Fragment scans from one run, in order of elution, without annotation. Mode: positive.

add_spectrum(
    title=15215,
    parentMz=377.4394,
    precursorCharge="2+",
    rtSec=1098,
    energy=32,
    masses=np.array([55.394,67.935,202.874,220.884,257.930,260.934,278.944,281.372,290.962,296.955,297.954,302.787,310.967,312.377,314.966,316.960,317.875,321.377,328.403,328.904,331.396,334.376,337.407,340.406,340.905,346.920,347.415,348.910,349.408,349.910,356.416,358.415,358.912,362.897,365.426,664.542]),
    heights=np.array([5,6,12,7,7,14,23,8,7,20,7,9,9,7,7,13,8,13,14,8,7,6,12,30,20,7,8,16,100,36,28,21,11,6,8,7])
)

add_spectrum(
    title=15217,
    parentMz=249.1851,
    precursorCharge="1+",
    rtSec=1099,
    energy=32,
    masses=np.array([96.938,114.949,115.076,116.985,146.975,147.991,152.982,170.999,189.008,193.997,217.013,218.868,219.139,227.954,233.153,235.015,236.958,249.186]),
    heights=np.array([2,2,2,2,5,4,1,1,4,1,2,2,2,3,9,3,2,100])
)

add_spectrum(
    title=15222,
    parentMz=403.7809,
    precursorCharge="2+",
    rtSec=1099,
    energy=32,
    masses=np.array([86.096,125.001,163.015,164.813,184.074,214.894,302.801,303.216,304.220,321.229,322.229,323.245,341.248,342.895,492.085,502.320,504.344,505.348,533.423]),
    heights=np.array([36,18,13,8,11,9,18,79,21,100,20,18,12,11,9,11,95,18,10])
)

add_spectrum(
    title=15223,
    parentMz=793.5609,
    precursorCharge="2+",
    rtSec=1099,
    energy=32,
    masses=np.array([125.000,146.982,184.074,184.102,185.077,186.078,502.329,504.343,597.488,623.503,721.481,780.547,806.571]),
    heights=np.array([7,7,100,2,16,3,3,3,3,3,2,5,5])
)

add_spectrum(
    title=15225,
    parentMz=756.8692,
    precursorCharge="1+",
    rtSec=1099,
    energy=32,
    masses=np.array([60.081,86.096,125.000,146.981,184.074,185.076,338.363,608.190]),
    heights=np.array([2,15,10,7,100,3,3,3])
)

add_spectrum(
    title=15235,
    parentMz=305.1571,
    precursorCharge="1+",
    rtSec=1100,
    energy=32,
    masses=np.array([51.940,67.935,68.943,83.929,84.938,102.948,144.959,183.857,184.861,185.871,200.858,201.866,202.873,203.879,204.881,215.883,216.891,217.857,218.868,219.875,220.884,221.884,230.867,232.883,234.899,236.879,242.905,248.876,272.948,276.851,277.853,290.963,291.962,305.158]),
    heights=np.array([8,14,2,2,5,4,2,2,3,3,3,17,40,12,2,2,6,4,48,18,64,7,5,4,10,2,9,1,3,2,2,19,2,100])
)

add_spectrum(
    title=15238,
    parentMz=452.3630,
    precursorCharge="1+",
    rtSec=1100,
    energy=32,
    masses=np.array([113.081,186.065,275.939,302.803,452.363]),
    heights=np.array([1,5,1,1,100])
)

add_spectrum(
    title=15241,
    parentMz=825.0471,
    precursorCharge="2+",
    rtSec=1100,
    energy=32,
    masses=np.array([121.102,125.000,146.983,163.015,181.026,184.074,363.987,443.255,445.273,478.331,479.333,502.329,503.332,504.345,505.350,506.363,522.246,523.248,524.255,526.330,527.329,528.350,552.342,560.256,601.518,602.524,625.519,766.486,841.499,865.493,1122.749,1123.745,1145.721,1146.724,1147.746,1148.736]),
    heights=np.array([4,25,6,25,11,60,10,5,5,17,6,86,26,100,33,6,10,13,7,64,20,17,8,5,28,12,8,7,6,6,4,7,7,6,11,5])
)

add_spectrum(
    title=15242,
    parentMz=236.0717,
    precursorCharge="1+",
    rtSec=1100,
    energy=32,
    masses=np.array([51.940,57.936,67.935,83.930,86.096,89.952,101.940,104.948,105.034,106.944,106.964,107.962,108.959,109.958,119.952,121.977,125.972,127.968,130.944,139.990,144.958,145.968,155.997,174.006,175.997,176.022,181.928,184.001,189.958,190.039,192.919,193.995,198.929,207.968,208.047,221.955]),
    heights=np.array([20,7,8,16,5,7,6,10,9,11,15,100,23,6,13,10,40,15,21,5,7,6,6,78,21,42,7,8,15,9,9,10,8,15,14,17])
)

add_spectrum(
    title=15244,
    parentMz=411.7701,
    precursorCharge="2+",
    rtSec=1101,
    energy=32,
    masses=np.array([86.097,100.112,125.000,163.017,175.114,184.075,186.701,233.979,275.710,302.772,319.193,320.201,327.204,337.207,339.227,345.208,386.265,478.327,502.334,504.344,505.348]),
    heights=np.array([46,10,13,14,9,37,6,7,6,11,100,16,8,27,6,43,15,22,9,64,11])
)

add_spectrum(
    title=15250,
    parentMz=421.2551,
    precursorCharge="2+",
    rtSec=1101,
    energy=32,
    masses=np.array([71.073,86.096,125.000,131.000,155.962,163.016,170.995,171.994,181.025,184.073,185.012,186.008,189.007,190.006,200.025,211.027,212.028,213.041,214.040,225.040,226.041,265.070,337.167,338.167,339.170,340.181,363.182,364.180,419.258,445.269,478.330,479.337,502.329,504.346,505.351,528.346]),
    heights=np.array([8,96,37,6,11,38,17,15,10,81,13,10,11,12,6,10,6,7,8,7,8,7,15,39,8,12,9,25,10,9,100,24,20,83,20,7])
)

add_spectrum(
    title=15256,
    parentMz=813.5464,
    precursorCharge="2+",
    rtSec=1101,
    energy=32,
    masses=np.array([125.000,146.982,163.016,181.026,184.073,207.998,363.985,365.981,419.256,443.257,469.271,478.330,479.333,496.233,497.233,498.228,502.329,503.333,504.345,505.348,522.246,523.251,528.345,529.349,530.352,601.519,602.520,813.555,841.507,1096.763,1097.747,1098.739,1122.759,1123.761,1124.754,1147.765]),
    heights=np.array([24,5,26,6,45,5,12,4,5,5,7,64,17,15,10,6,70,21,44,12,8,6,100,32,5,28,13,4,10,4,9,6,5,8,4,5])
)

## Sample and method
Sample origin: Homo sapiens
Mass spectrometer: Thermo Q Exactive HF-X Orbitrap
Material: NIST SRM 1950 blood plasma
Run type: standard
This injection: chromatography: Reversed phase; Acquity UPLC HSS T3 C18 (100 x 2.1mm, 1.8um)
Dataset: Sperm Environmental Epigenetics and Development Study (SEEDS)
